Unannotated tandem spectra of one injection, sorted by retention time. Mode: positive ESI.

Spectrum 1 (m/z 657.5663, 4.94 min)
strong (>30%): 558.4559 657.5635
medium (5-30%): 59.0613 292.2002 469.3760 581.4441 599.4506
weak (<5%): 59.0743 267.2230 592.3750

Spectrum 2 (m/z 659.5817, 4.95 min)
strong (>30%): 659.5778
weak (<5%): 102.1263 269.1414 413.2776 470.3861 560.4783

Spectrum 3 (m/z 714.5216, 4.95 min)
strong (>30%): 571.4626 599.5173 714.5143
medium (5-30%): 88.1127 89.1188 313.2691 571.4784 697.4859
weak (<5%): 184.0759

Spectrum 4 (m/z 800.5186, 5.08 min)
strong (>30%): 285.2420 313.2721 523.4702 720.5675 800.5197
medium (5-30%): 391.2867 392.2871 393.2860 541.4835 558.4919 713.4504 782.6412
weak (<5%): 149.0228 184.0699 393.3029 620.5784 703.5458 703.5963

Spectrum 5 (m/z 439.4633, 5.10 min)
strong (>30%): 88.1138 352.3667 439.4684
medium (5-30%): 59.0620 100.1130 240.1563 284.2983 379.2778
weak (<5%): 133.0845

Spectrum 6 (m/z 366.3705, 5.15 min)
strong (>30%): 88.1143 279.0949 284.2945 366.3743
medium (5-30%): 158.1055 201.0441 223.1082 282.1599 283.1755
weak (<5%): 83.0893 84.0826 143.0779 152.0777 160.1235 282.1765

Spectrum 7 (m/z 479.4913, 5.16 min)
strong (>30%): 88.1141 479.4903
medium (5-30%): 89.1169
weak (<5%): 84.0830 340.3613 462.4631

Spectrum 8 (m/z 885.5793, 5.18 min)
strong (>30%): 700.5373
medium (5-30%): 625.5140 699.5369

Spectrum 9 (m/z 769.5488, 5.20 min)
strong (>30%): 769.5421
weak (<5%): 184.0737 195.0021 339.2933 340.2892 627.4999 628.4577 628.5227 628.5488 709.3876

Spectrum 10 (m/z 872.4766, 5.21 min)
strong (>30%): 503.1886 785.4449 872.4850
medium (5-30%): 184.0724 280.2662 457.1894 687.6166 785.4082 814.6853 819.3355
weak (<5%): 367.2034 575.5207 687.5241 687.6520 809.6741

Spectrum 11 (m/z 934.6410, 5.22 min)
strong (>30%): 934.6333
medium (5-30%): 415.1740 471.2381 527.2993 637.2916 693.3599 731.4136 749.4163 805.4860
weak (<5%): 563.2294 581.2321 581.2504 583.3518 619.2752 639.4208 675.3469 675.3773 749.4575 805.5311 861.5428 874.4966 899.5993

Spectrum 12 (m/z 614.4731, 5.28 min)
strong (>30%): 614.4743
medium (5-30%): 555.4006
weak (<5%): 120.1057 252.9916 264.2702 267.0030 327.2900 356.0627 375.3823 489.0575 511.3811 555.3631 555.4379 563.3361 563.3595 579.3828 597.3733 597.4802

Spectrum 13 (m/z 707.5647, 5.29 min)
strong (>30%): 707.5585
medium (5-30%): 184.0742 524.4962 648.4969
weak (<5%): 104.1056 185.0738 185.0830 285.2485 317.2189 494.4981 500.4744 510.4935 590.3903 591.3990 608.4623 609.4838 647.4153

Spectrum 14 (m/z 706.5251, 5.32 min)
strong (>30%): 184.0728
medium (5-30%): 186.0773 285.2512 313.2691 509.4803 523.5087 527.5089 531.3302 646.4089 689.5404
weak (<5%): 104.1077 104.1230 126.0050 162.9464 185.0690 185.0752 285.2310 413.2726 543.3109

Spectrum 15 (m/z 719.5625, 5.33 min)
strong (>30%): 719.5638
medium (5-30%): 184.0725 282.2797 283.2825
weak (<5%): 280.2684 308.2823 308.2990 309.3014 311.2478 312.2567 313.2723 340.2834 578.5004 604.5341 604.5572 605.6558 630.4492 659.3880 660.3741 674.5348 701.5374 702.5004

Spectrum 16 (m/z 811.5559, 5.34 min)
strong (>30%): 626.5229
medium (5-30%): 340.2929 625.5167
weak (<5%): 339.2906 670.4902

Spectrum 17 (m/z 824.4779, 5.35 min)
strong (>30%): 455.1871 737.4415 824.4803
medium (5-30%): 457.1978 639.5159 726.5834
weak (<5%): 184.0745 223.9746 542.2192 546.5211 564.5199 625.5145 638.5159 639.5398 641.4938 641.5482 735.0846 739.5314 744.5999 765.4488 806.5464 806.6508

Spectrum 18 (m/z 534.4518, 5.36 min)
strong (>30%): 88.1116 461.4185 534.4565
medium (5-30%): 397.0504
weak (<5%): 59.0668 404.2672

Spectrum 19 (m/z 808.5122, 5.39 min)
strong (>30%): 710.5910 808.5187
medium (5-30%): 207.9977 264.2682 530.5302 548.5387 623.4997 728.5998
weak (<5%): 532.5452 566.5475 601.5121 721.4822 723.5332 790.5502

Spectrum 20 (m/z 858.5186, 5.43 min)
strong (>30%): 207.9964 651.5371 673.5137 771.4557 771.5102 795.6764 798.4877 799.5130
medium (5-30%): 100.1116 184.0786 673.4834 673.6058 711.4243 771.4759

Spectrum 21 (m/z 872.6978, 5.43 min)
strong (>30%): 872.7023
medium (5-30%): 184.0739 612.5436
weak (<5%): 264.2630 464.4412 503.1942 590.5372 599.5117 601.5090 611.5428 616.5590 634.5685 652.5856 687.6346 687.6642 725.4266 785.4438 792.5966 796.6381 812.4874 814.6522 854.6010

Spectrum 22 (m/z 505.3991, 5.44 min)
strong (>30%): 59.0629 505.3960
medium (5-30%): 102.1277 123.1158 366.3346 432.3734

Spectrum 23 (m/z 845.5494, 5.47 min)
strong (>30%): 585.5231 845.5528
medium (5-30%): 184.0721 606.5616 711.5962 713.5953 811.5527
weak (<5%): 765.5939 815.4825 828.5754

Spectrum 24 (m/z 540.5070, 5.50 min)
strong (>30%): 59.0637 100.1196 327.2023
medium (5-30%): 59.0697 88.1198 115.0753

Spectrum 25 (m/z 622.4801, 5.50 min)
strong (>30%): 184.0740 622.4770
medium (5-30%): 425.3967 443.4032 604.4659
weak (<5%): 362.2849 527.2275 539.2358 557.2679 604.3417 604.4877

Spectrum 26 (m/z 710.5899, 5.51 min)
strong (>30%): 184.0749 264.2721 446.4060 519.4933 527.4573
medium (5-30%): 185.0840 423.2538 519.5120 521.4376 521.4601 530.5204 530.5594 532.5265 569.4517 612.4917

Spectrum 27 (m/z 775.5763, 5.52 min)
strong (>30%): 590.5241
medium (5-30%): 184.0741 589.5197
weak (<5%): 339.2892

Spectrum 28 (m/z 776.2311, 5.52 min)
strong (>30%): 355.0699 591.5267 776.2307
medium (5-30%): 184.0728 223.0670 266.9959 281.0512 297.0854 341.0198 371.0992 429.0889 445.1208 503.1105 519.1481 590.5250 593.4548 717.4549 741.1886
weak (<5%): 147.0717 589.5142 661.5996 717.4426

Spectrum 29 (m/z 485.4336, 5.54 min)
strong (>30%): 485.4332
medium (5-30%): 59.0639 88.1141

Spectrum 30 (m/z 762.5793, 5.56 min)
strong (>30%): 577.5159 621.4880 704.5191
medium (5-30%): 184.0730
weak (<5%): 337.2722 760.0997

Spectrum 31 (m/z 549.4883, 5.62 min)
strong (>30%): 489.2498 549.4914
medium (5-30%): 204.9798 317.1017 514.3324 532.4008
weak (<5%): 88.1206 121.0965 159.1111 239.2443 335.1142 532.3878

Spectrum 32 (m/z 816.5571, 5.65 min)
strong (>30%): 184.0727 636.5898 654.6030 736.6062 798.6408 816.5538
medium (5-30%): 262.2568 487.3256 593.3648 600.5729 618.5813 627.5365 631.5581 729.4204 758.5615 799.5136 799.5350
weak (<5%): 325.3138 618.5552 618.5975 620.5868 729.5191

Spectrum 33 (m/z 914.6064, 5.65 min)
strong (>30%): 637.5557 729.5748 869.3702
medium (5-30%): 637.5920 651.5042 654.5609 728.5651 728.5997 791.3016 856.5745 897.5952
weak (<5%): 519.4763 521.4888 539.1896 652.5463 653.5402 653.5652 654.5280 727.5499 751.2769 751.3107 826.5884

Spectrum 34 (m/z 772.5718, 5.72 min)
strong (>30%): 592.5105 754.5566
medium (5-30%): 184.0739 264.2697 282.2733 339.2927 574.4968 587.5376 601.5031 610.5706 754.6097
weak (<5%): 195.0035 338.2624 576.5234 592.5753 610.5253 627.5296 631.4958

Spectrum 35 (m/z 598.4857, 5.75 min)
strong (>30%): 342.2438 598.4822
medium (5-30%): 314.2463 360.2556 360.2801 547.4514
weak (<5%): 76.0231 122.0225 122.0346 239.2355 297.2409 311.2558 314.2548 378.3431 444.3833 484.4243 547.4291

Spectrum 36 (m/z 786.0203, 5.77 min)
strong (>30%): 601.5173
medium (5-30%): 184.0740
weak (<5%): 599.6300 768.6319

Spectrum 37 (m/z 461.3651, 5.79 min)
strong (>30%): 149.0249 461.3589
medium (5-30%): 85.1036 303.1933
weak (<5%): 57.0729 57.0820 373.2342

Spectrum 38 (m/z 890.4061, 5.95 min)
strong (>30%): 613.5537 630.5524 705.5767 873.3831
medium (5-30%): 629.5477 872.3788 873.5829 890.4121
weak (<5%): 704.5691 754.3008 755.3051

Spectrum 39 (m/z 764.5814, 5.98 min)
strong (>30%): 623.5002
medium (5-30%): 337.2732
weak (<5%): 184.0730 579.5253 706.5366

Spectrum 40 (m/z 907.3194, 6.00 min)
strong (>30%): 630.5529
medium (5-30%): 629.5507 890.5772

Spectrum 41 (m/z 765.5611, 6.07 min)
strong (>30%): 624.5046 707.5398
medium (5-30%): 184.0738 623.4977 706.5348
weak (<5%): 185.0770 339.2902 340.2953

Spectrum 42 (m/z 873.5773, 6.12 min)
strong (>30%): 613.5516
medium (5-30%): 184.0726 688.6096 793.6712
weak (<5%): 185.0754 575.5103 600.5109 602.5216 605.5475 688.6411 733.5549 756.5669 791.6633 813.5023 815.5414 815.5737 837.7259 856.7355 870.9317

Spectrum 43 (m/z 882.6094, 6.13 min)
strong (>30%): 605.5472
medium (5-30%): 865.5752 882.5978

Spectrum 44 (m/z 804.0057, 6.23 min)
strong (>30%): 184.0726 605.5508
medium (5-30%): 120.0260 185.0754 587.5776 605.6074 618.5500 618.5726 619.5242 619.5538 619.5734 621.4712 621.5107 623.4951 745.4508 745.4866
weak (<5%): 124.9987 621.4927 623.6272 783.5974 786.5614 801.9950

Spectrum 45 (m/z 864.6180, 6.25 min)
strong (>30%): 679.5602 806.5652
medium (5-30%): 184.0724 604.6021 622.6087 784.6606
weak (<5%): 733.5514 764.6335 766.6395

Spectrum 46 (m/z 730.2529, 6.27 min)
strong (>30%): 184.0732 308.2953
medium (5-30%): 185.0761 550.5269 712.5765 712.6021
weak (<5%): 125.0006 310.3098 568.5482 588.5161 711.5624 728.2148

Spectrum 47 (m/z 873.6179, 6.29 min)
strong (>30%): 605.5480 873.6306
medium (5-30%): 184.0726
weak (<5%): 269.0886 649.5303 688.6281 758.5649

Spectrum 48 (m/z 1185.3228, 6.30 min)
strong (>30%): 605.5480 790.5471
medium (5-30%): 606.5508 791.5611
weak (<5%): 623.5051 649.5149 764.5252 782.5613 791.5319 1185.3234

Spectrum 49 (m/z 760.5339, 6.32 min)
strong (>30%): 184.0735 185.0765
medium (5-30%): 186.0777 385.2739 758.1441
weak (<5%): 125.0001 376.2612

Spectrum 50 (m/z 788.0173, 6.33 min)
strong (>30%): 603.5328
medium (5-30%): 184.0731

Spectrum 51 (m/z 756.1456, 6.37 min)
strong (>30%): 184.0723 558.5221 576.5364 738.5845
medium (5-30%): 262.2510 546.5262 560.5458 696.4760 724.5292 732.5434 754.4957
weak (<5%): 184.0941 339.2908 480.3087 570.5208 572.4785 575.5152 594.5566 599.5135 731.5804 731.6091 754.5442

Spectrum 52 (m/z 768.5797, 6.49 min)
strong (>30%): 627.5229
medium (5-30%): 340.2921 625.5173 626.5190
weak (<5%): 184.0726 339.2883 341.2955 585.4824 709.4762

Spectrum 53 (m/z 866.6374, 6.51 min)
strong (>30%): 681.5784 808.5786
weak (<5%): 184.0721 395.3490 725.5506 768.6627

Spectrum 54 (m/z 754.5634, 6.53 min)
strong (>30%): 571.5251 613.5183 695.5175
medium (5-30%): 184.0716 327.2951 546.5190 564.5436 570.5109 571.4612 574.5516 599.5084 694.5172 695.4407 746.5579
weak (<5%): 264.2703 525.4538 531.5408 549.5372 603.5090 711.4911 752.1409

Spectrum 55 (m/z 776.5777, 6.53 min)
strong (>30%): 339.2885 340.2916 341.2958 386.2762 387.2824 635.5333 718.5694
medium (5-30%): 184.0746 338.3030 385.2737 390.2749 391.2779 392.2837 436.2885 437.2773 508.2933 591.5316 591.5620 633.5193 758.5510 774.0922
weak (<5%): 746.5746

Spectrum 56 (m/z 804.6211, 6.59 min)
strong (>30%): 605.5483 619.5637 746.5671
medium (5-30%): 184.0734 663.5368
weak (<5%): 786.6219

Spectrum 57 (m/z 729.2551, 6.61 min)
strong (>30%): 549.5423 711.5959
medium (5-30%): 264.2692 265.2714 531.5331 548.5402 567.5543 710.5881
weak (<5%): 252.2689 282.2786 530.5299

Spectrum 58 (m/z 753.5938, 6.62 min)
strong (>30%): 753.5827
medium (5-30%): 570.5214 573.5466 612.5344 694.5104
weak (<5%): 262.2542 264.2690 265.2703 362.2740 363.2727 388.2925 390.2833 392.2745 572.5319 575.5608 591.5502 610.5146 611.5139 638.5621 734.5707 736.5380 751.1854

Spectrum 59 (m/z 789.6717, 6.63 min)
strong (>30%): 604.5373 731.6057
medium (5-30%): 184.0740 603.5353 754.5984
weak (<5%): 185.0770 339.2885 340.2913 573.5390 592.5593 603.6318 754.6295 772.6022 772.6262

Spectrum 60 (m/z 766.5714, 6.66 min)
strong (>30%): 625.5180 766.5667
medium (5-30%): 184.0735
weak (<5%): 339.2890 341.3063 478.3271

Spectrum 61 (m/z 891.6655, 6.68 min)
strong (>30%): 793.6716
medium (5-30%): 264.2682 588.5447 613.6097 631.6213 760.5815 807.5699 811.6818 855.5900 873.6026
weak (<5%): 262.2549 265.2709 541.3159 587.5362 630.6149 649.6285 792.6687 837.5807

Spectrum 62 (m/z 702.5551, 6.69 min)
strong (>30%): 311.2577 312.2612 313.2640 390.2744 391.2793 561.5166
medium (5-30%): 314.2754 315.2796 337.2756 338.2757 339.2804 340.2927 341.2954 364.2559 388.2570 389.2647 392.2831 419.2521 435.2710 559.5135 560.5149 684.5206

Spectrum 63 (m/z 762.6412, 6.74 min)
strong (>30%): 184.0734 185.0760
medium (5-30%): 125.0004 186.0777 760.1550
weak (<5%): 86.0981

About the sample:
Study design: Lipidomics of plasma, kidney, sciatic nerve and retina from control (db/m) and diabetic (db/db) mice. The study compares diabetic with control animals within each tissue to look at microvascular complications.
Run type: pooled QC
Study: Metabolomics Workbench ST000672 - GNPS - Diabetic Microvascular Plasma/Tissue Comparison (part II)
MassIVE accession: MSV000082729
